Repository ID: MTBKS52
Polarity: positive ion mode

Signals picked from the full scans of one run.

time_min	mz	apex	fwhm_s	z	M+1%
17.11	710.698	1.9e1	5	-	-
17.12	647.621	2.9e1	4	-	-
17.12	419.321	2.2e1	8	-	-
17.12	605.586	3.7e1	6	-	-
17.12	399.318	3.4e1	4	-	-
17.12	685.217	2.8e1	4	-	-
17.12	601.546	2.7e1	3	-	-
17.12	575.538	2.6e1	5	-	-
17.12	393.301	1.6e1	9	-	-
17.12	498.520	1.6e1	4	-	-
17.13	546.511	2.8e1	7	-	-
17.13	217.110	2.8e1	8	-	-
17.14	657.614	2.7e1	3	-	-
17.14	686.663	2.3e1	11	-	-
17.14	301.147	8.1e0	3	-	-
17.15	554.576	3.6e1	9	-	-
17.15	102.094	1.6e1	3	-	-
17.15	112.088	1.2e1	4	-	-
17.16	581.595	2.9e1	9	-	-
17.16	626.599	2.6e1	5	-	-
17.16	523.506	2.1e1	6	-	-
17.16	684.654	1.7e1	8	-	-
17.16	583.614	1.5e1	4	-	-
17.16	484.486	1.1e1	4	-	-
17.17	684.210	3.5e1	6	-	-
17.17	649.644	3.5e1	6	-	-
17.17	591.570	3.4e1	12	-	-
17.17	593.586	3.2e1	5	-	-
17.17	524.519	2.8e1	3	-	-
17.17	531.416	2.6e1	5	-	-
17.17	698.243	1.8e1	5	-	-
17.17	595.605	3.5e1	7	-	-
17.17	630.603	3.4e1	6	-	-
17.18	563.549	2.9e1	4	-	-
17.18	561.526	2.6e1	4	-	-
17.18	700.246	2.1e1	3	-	-
17.18	700.658	1.8e1	6	-	-
17.19	636.653	3.8e1	5	-	-
17.19	215.131	2.1e1	5	-	-
17.19	508.502	1.8e1	5	-	-
17.19	105.959	9.0e0	4	-	-
17.20	574.547	3.1e1	9	-	-
17.20	615.561	2.5e1	7	-	-
17.20	665.682	2.1e1	4	-	-
17.20	521.477	2.0e1	5	-	-
17.20	534.497	1.8e1	5	-	-
17.20	124.092	1.8e1	6	-	-
17.21	643.602	2.7e1	10	-	-
17.21	718.709	1.9e1	7	-	-
17.21	717.691	1.4e1	3	-	-
17.22	577.554	2.9e1	4	-	-
17.23	633.617	3.7e1	12	-	-
17.23	610.636	3.7e1	5	-	-
17.23	603.563	3.1e1	3	-	-
17.23	265.971	2.9e1	7	-	-
17.23	408.368	1.0e1	5	-	-
17.23	562.528	2.9e1	7	-	-
17.23	672.629	2.8e1	5	-	-
17.23	535.503	2.2e1	11	-	-
17.23	136.029	1.2e1	8	-	-
17.23	749.704	1.1e1	4	-	-
17.24	669.628	2.6e1	5	-	-
17.24	520.499	2.3e1	10	-	-
17.24	512.516	2.2e1	4	-	-
17.24	229.149	2.1e1	3	-	-
17.24	430.931	9.1e0	3	-	-
17.25	676.677	3.2e1	5	-	-
17.25	546.517	2.5e1	6	-	-
17.25	661.633	2.3e1	12	-	-
17.25	684.621	2.3e1	6	-	-
17.26	554.566	3.7e1	4	-	-
17.26	591.564	3.4e1	24	-	-
17.26	531.406	3.1e1	6	-	-
17.26	441.306	2.4e1	5	-	-
17.26	691.664	2.3e1	4	-	-
17.26	659.641	2.2e1	9	-	-
17.26	689.681	1.9e1	6	-	-
17.26	197.978	1.0e1	6	-	-
17.26	504.456	9.1e0	4	-	-
17.27	536.522	3.1e1	7	-	-
17.27	413.279	3.0e1	4	-	-
17.27	593.602	2.9e1	7	-	-
17.27	539.536	2.8e1	6	-	-
17.27	572.507	2.2e1	7	-	-
17.27	217.113	2.1e1	4	-	-
17.27	421.345	1.9e1	6	-	-
17.27	545.484	1.8e1	4	-	-
17.27	549.498	1.8e1	5	-	-
17.28	548.524	2.8e1	6	-	-
17.28	507.474	1.5e1	5	-	-
17.28	491.450	1.0e1	3	-	-
17.28	146.988	3.6e1	4	-	-
17.28	583.591	2.7e1	5	-	-
17.28	663.484	1.9e1	7	-	-
17.28	129.994	1.8e1	11	-	-
17.28	555.574	1.6e1	8	-	-
17.28	503.414	1.0e1	7	-	-
17.29	635.634	3.4e1	3	-	-
17.29	595.602	3.3e1	5	-	-
17.29	413.271	2.6e1	5	-	-
17.29	702.681	2.6e1	8	-	-
17.29	619.455	1.9e1	10	-	-
17.29	626.658	1.8e1	6	-	-
17.29	102.095	1.8e1	6	-	-
17.29	105.957	1.2e1	9	-	-
17.30	673.661	2.9e1	3	-	-
17.30	129.988	2.0e1	5	-	-
17.30	441.311	1.9e1	3	-	-
17.30	732.741	1.8e1	3	-	-
17.30	393.315	1.4e1	5	-	-
17.31	273.178	3.7e1	8	-	-
17.31	678.690	3.1e1	4	-	-
17.31	574.537	2.9e1	7	-	-
17.31	561.524	2.6e1	9	-	-
17.31	496.495	1.4e1	3	-	-
17.31	653.572	1.2e1	3	-	-
17.32	577.562	3.3e1	8	-	-
17.32	617.580	3.3e1	5	-	-
17.32	355.284	2.7e1	4	-	-
17.32	641.592	2.0e1	4	-	-
17.32	522.503	2.0e1	6	-	-
17.33	487.366	2.5e1	5	-	-
17.33	531.391	1.8e1	6	-	-
17.33	525.515	1.5e1	5	-	-
17.33	468.437	1.2e1	4	-	-
17.33	491.440	1.0e1	5	-	-
17.33	157.087	7.6e0	4	-	-
17.34	630.592	3.6e1	4	-	-
17.34	539.542	1.6e1	4	-	-
17.34	528.545	1.3e1	5	-	-
17.34	215.129	2.0e1	6	-	-
17.34	494.470	1.6e1	3	-	-
17.35	149.028	1.0e1	5	-	-
17.37	602.574	3.6e1	8	-	-
17.37	536.515	3.3e1	10	-	-
17.37	637.646	2.7e1	5	-	-
17.37	583.606	2.1e1	4	-	-
17.37	523.501	1.8e1	6	-	-
17.37	507.478	1.6e1	4	-	-
17.37	715.675	1.6e1	5	-	-
17.37	331.214	1.2e1	6	-	-
17.37	470.476	9.1e0	5	-	-
17.38	562.545	3.5e1	10	-	-
17.38	577.543	3.0e1	7	-	-
17.38	732.732	1.9e1	5	-	-
17.38	611.634	1.7e1	3	-	-
17.38	738.697	1.3e1	7	-	-
17.38	687.555	9.4e0	4	-	-
17.39	635.636	2.7e1	6	-	-
17.39	265.970	2.5e1	5	-	-
17.39	615.565	2.4e1	5	-	-
17.39	441.318	1.2e1	7	-	-
17.39	584.491	1.2e1	8	-	-
17.39	631.598	3.3e1	8	-	-
17.39	586.534	2.2e1	3	-	-
17.39	129.992	2.0e1	10	-	-
17.39	598.522	1.8e1	5	-	-
17.40	684.652	2.0e1	6	-	-
17.40	698.661	1.8e1	3	-	-
17.40	519.473	1.5e1	7	-	-
17.41	565.543	3.3e1	6	-	-
17.41	674.673	3.0e1	5	-	-
17.42	568.587	3.2e1	3	-	-
17.42	554.576	3.1e1	8	-	-
17.42	768.711	1.1e1	6	-	-
17.43	576.551	3.6e1	13	-	-
17.43	581.582	3.0e1	8	-	-
17.43	496.487	2.1e1	6	-	-
17.43	639.596	2.0e1	6	-	-
17.43	679.662	1.9e1	4	-	-
17.43	478.453	1.0e1	7	-	-
17.43	421.359	7.3e0	8	-	-
17.44	677.686	1.8e1	7	-	-
17.44	124.091	1.1e1	3	-	-
17.44	635.504	1.0e1	4	-	-
17.45	633.619	3.1e1	5	-	-
17.45	567.563	3.1e1	3	-	-
17.45	579.551	3.1e1	7	-	-
17.45	660.644	3.0e1	3	-	-
17.45	593.590	3.5e1	5	-	-
17.45	619.594	3.2e1	5	-	-
17.45	654.608	2.3e1	5	-	-
17.45	468.461	1.3e1	4	-	-
17.45	197.980	1.1e1	7	-	-
17.46	217.112	3.4e1	5	-	-
17.46	226.963	3.2e1	7	-	-
17.46	574.539	2.9e1	7	-	-
17.47	688.670	2.8e1	5	-	-
17.47	522.513	2.4e1	8	-	-
17.47	406.367	9.1e0	4	-	-
17.48	624.642	3.8e1	4	-	-
17.48	692.696	3.7e1	6	-	-
17.48	646.622	3.7e1	3	-	-
17.48	554.568	3.5e1	10	-	-
17.48	601.556	2.8e1	4	-	-
17.48	704.692	2.7e1	3	-	-
17.48	112.086	1.2e1	3	-	-
17.49	657.608	3.0e1	4	-	-
17.49	575.521	2.6e1	4	-	-
17.49	505.444	1.2e1	7	-	-
17.50	562.535	3.4e1	3	-	-
17.50	616.572	3.4e1	4	-	-
17.50	486.501	1.0e1	4	-	-
17.50	149.028	8.3e0	5	-	-
17.50	470.467	8.0e0	5	-	-
17.50	596.617	3.7e1	5	-	-
17.50	550.540	3.6e1	5	-	-
17.50	623.633	3.0e1	4	-	-
17.50	484.504	1.1e1	4	-	-
17.51	526.529	3.1e1	2	-	-
17.51	670.626	2.6e1	4	-	-
17.51	532.490	2.3e1	5	-	-
17.51	102.091	1.8e1	5	-	-
17.51	729.690	1.2e1	6	-	-
17.51	111.024	7.1e0	7	-	-
17.52	644.607	3.0e1	8	-	-
17.53	588.552	3.7e1	5	-	-
17.53	617.588	3.5e1	4	-	-
17.53	718.705	3.4e1	8	-	-
17.53	524.524	2.8e1	4	-	-
17.53	641.575	2.2e1	4	-	-
17.53	523.505	2.0e1	6	-	-
17.53	124.092	1.2e1	8	-	-
17.53	766.715	8.1e0	3	-	-
17.54	273.174	3.2e1	5	-	-
17.54	589.554	3.2e1	3	-	-
17.54	536.526	2.8e1	7	-	-
17.54	510.509	2.0e1	4	-	-
17.55	577.552	3.3e1	5	-	-
17.55	570.588	2.1e1	5	-	-
17.55	504.454	1.2e1	7	-	-
17.55	497.479	1.1e1	4	-	-
17.56	586.532	2.7e1	5	-	-
17.56	655.593	2.0e1	5	-	-
17.56	652.656	3.1e1	5	-	-
17.56	575.540	2.6e1	7	-	-
17.56	613.553	2.5e1	5	-	-
17.57	593.585	3.3e1	7	-	-
17.57	676.664	3.2e1	5	-	-
17.57	563.547	2.4e1	4	-	-
17.57	742.696	1.9e1	4	-	-
17.58	610.632	3.5e1	4	-	-
17.58	746.731	1.5e1	4	-	-
17.59	720.694	2.9e1	4	-	-
17.59	644.624	2.6e1	5	-	-
17.59	215.129	1.8e1	6	-	-
17.59	112.093	1.8e1	9	-	-
17.59	725.697	1.4e1	3	-	-
17.60	326.881	2.2e1	3	-	-
17.60	637.659	2.0e1	6	-	-
17.61	635.619	3.7e1	5	-	-
17.61	129.993	2.9e1	8	-	-
17.61	498.916	2.9e1	3	-	-
17.61	559.503	2.2e1	5	-	-
17.61	506.475	1.4e1	5	-	-
17.61	147.988	1.2e1	4	-	-
17.61	591.559	3.1e1	4	-	-
17.61	145.992	3.0e1	3	-	-
17.61	649.654	2.8e1	4	-	-
17.61	136.025	9.1e0	3	-	-
17.61	513.516	6.6e0	5	-	-
17.62	617.586	3.4e1	8	-	-
17.62	616.584	3.2e1	3	-	-
17.62	537.926	1.7e1	5	-	-
17.63	634.880	3.1e1	3	-	-
17.63	550.527	2.7e1	4	-	-
17.63	565.567	2.3e1	5	-	-
17.63	710.707	2.0e1	4	-	-
17.63	443.348	2.0e1	5	-	-
17.64	607.604	3.7e1	5	-	-
17.64	657.624	2.5e1	6	-	-
17.64	802.804	2.5e1	3	-	-
17.64	628.583	2.1e1	3	-	-
17.64	902.736	1.5e1	4	-	-
17.65	630.598	3.2e1	3	-	-
17.65	770.854	2.8e1	6	-	-
17.65	413.273	2.7e1	9	-	-
17.65	545.489	2.2e1	5	-	-
17.65	673.888	1.9e1	5	-	-
17.65	741.887	1.6e1	5	-	-
17.65	729.658	1.3e1	4	-	-
17.66	602.571	3.4e1	8	-	-
17.66	633.608	3.3e1	5	-	-
17.66	605.907	2.2e1	3	-	-
17.66	520.499	1.8e1	4	-	-
17.66	1006.769	1.3e1	5	-	-
17.66	663.472	1.1e1	4	-	-
17.67	469.925	3.4e1	8	-	-
17.67	548.518	3.0e1	3	-	-
17.67	540.548	2.7e1	4	-	-
17.67	599.523	2.6e1	6	-	-
17.67	629.579	2.5e1	7	-	-
17.67	401.947	2.5e1	7	-	-
17.67	530.489	1.2e1	2	-	-
17.67	812.693	1.2e1	4	-	-
17.67	536.520	3.1e1	9	-	-
17.67	562.537	3.0e1	4	-	-
17.67	754.713	1.3e1	5	-	-
17.68	652.681	3.7e1	3	-	-
17.68	553.544	2.8e1	5	-	-
17.68	627.570	2.4e1	7	-	-
17.68	531.464	2.2e1	6	-	-
17.68	557.496	1.7e1	4	-	-
17.69	607.597	3.5e1	5	-	-
17.69	508.494	2.1e1	5	-	-
17.69	556.576	1.6e1	5	-	-
17.70	566.891	3.5e1	8	-	-
17.70	635.626	3.3e1	6	-	-
17.70	549.510	2.4e1	4	-	-
17.70	532.477	1.7e1	3	-	-
17.70	651.684	1.7e1	6	-	-
17.70	518.475	1.4e1	6	-	-
17.70	259.154	8.1e0	6	-	-
17.71	664.665	3.6e1	5	-	-
17.71	551.534	2.8e1	8	-	-
17.71	535.496	1.8e1	6	-	-
17.71	406.344	1.6e1	6	-	-
17.72	574.538	2.8e1	4	-	-
17.72	656.606	2.7e1	7	-	-
17.72	746.744	1.7e1	4	-	-
17.72	506.482	1.5e1	6	-	-
17.72	714.683	2.8e1	4	-	-
17.72	700.671	2.3e1	5	-	-
17.72	719.702	1.8e1	4	-	-
17.72	724.684	1.2e1	3	-	-
17.72	526.426	9.0e0	3	-	-
17.73	525.524	2.0e1	6	-	-
17.73	483.458	1.2e1	2	-	-
17.74	567.578	2.7e1	3	-	-
17.74	519.469	2.2e1	9	-	-
17.74	533.480	2.1e1	4	-	-
17.74	557.479	2.1e1	4	-	-
17.74	510.500	1.9e1	5	-	-
17.74	530.861	1.1e1	4	-	-
17.75	595.597	3.6e1	9	-	-
17.75	565.557	3.3e1	4	-	-
17.75	645.604	2.7e1	4	-	-
17.75	589.556	2.6e1	5	-	-
17.75	659.632	2.5e1	5	-	-
17.75	523.502	2.5e1	11	-	-
17.75	413.279	2.3e1	5	-	-
17.75	715.639	1.1e1	3	-	-
17.75	661.529	8.1e0	4	-	-
17.76	574.529	3.3e1	5	-	-
17.76	273.176	3.1e1	4	-	-
17.76	548.511	3.1e1	4	-	-
17.77	581.584	3.6e1	9	-	-
17.77	680.700	2.8e1	4	-	-
17.77	670.616	2.3e1	4	-	-
17.77	689.620	2.0e1	6	-	-
17.77	215.134	1.9e1	3	-	-
17.77	653.558	1.5e1	4	-	-
17.77	173.088	1.5e1	4	-	-
17.78	623.627	3.0e1	4	-	-
17.78	698.668	2.0e1	3	-	-
17.78	124.089	1.0e1	3	-	-
17.79	558.509	1.9e1	4	-	-
17.80	705.602	1.1e1	6	-	-
17.84	126.971	3.3e1	6	-	-
17.84	166.987	2.3e1	6	-	-
17.85	137.965	2.6e1	3	-	-
17.85	129.956	1.3e1	2	-	-
17.86	434.728	3.0e1	3	-	-
17.86	297.908	1.1e1	5	-	-
17.87	163.993	2.2e1	10	-	-
17.88	313.818	3.7e1	4	-	-
17.88	283.923	3.1e1	6	-	-
17.88	353.842	3.0e1	3	-	-
17.88	214.897	2.5e1	4	-	-
17.88	240.901	2.1e1	3	-	-
17.88	225.894	1.4e1	4	-	-
17.88	133.930	3.2e1	4	-	-
17.89	212.886	2.2e1	3	-	-
17.89	664.621	1.0e1	5	-	-
17.90	126.965	2.8e1	6	-	-
17.90	683.627	7.1e0	3	-	-
17.92	117.937	2.5e1	8	-	-
17.92	111.522	1.8e1	6	-	-
17.93	180.996	1.9e1	5	-	-
17.93	102.510	1.1e1	3	-	-
17.94	143.968	3.8e1	8	-	-
17.94	156.969	3.6e1	4	-	-
17.94	153.959	2.0e1	5	-	-
17.94	492.717	1.1e1	3	-	-
17.94	225.001	8.1e0	4	-	-
17.94	341.301	4.1e0	4	-	-
17.95	271.905	1.6e1	4	-	-
17.95	125.474	1.4e1	7	-	-
17.96	158.007	2.2e1	5	-	-
17.96	421.797	1.7e1	6	-	-
17.97	110.522	3.0e1	13	-	-
17.97	140.963	2.6e1	6	-	-
17.97	144.985	2.5e1	8	-	-
17.97	131.974	1.6e1	4	-	-
17.97	726.581	4.1e0	6	-	-
17.98	480.725	2.1e1	5	-	-
17.98	404.815	1.5e1	3	-	-
17.98	111.525	1.5e1	7	-	-
17.98	526.713	1.1e1	5	-	-
17.98	264.890	8.1e0	4	-	-
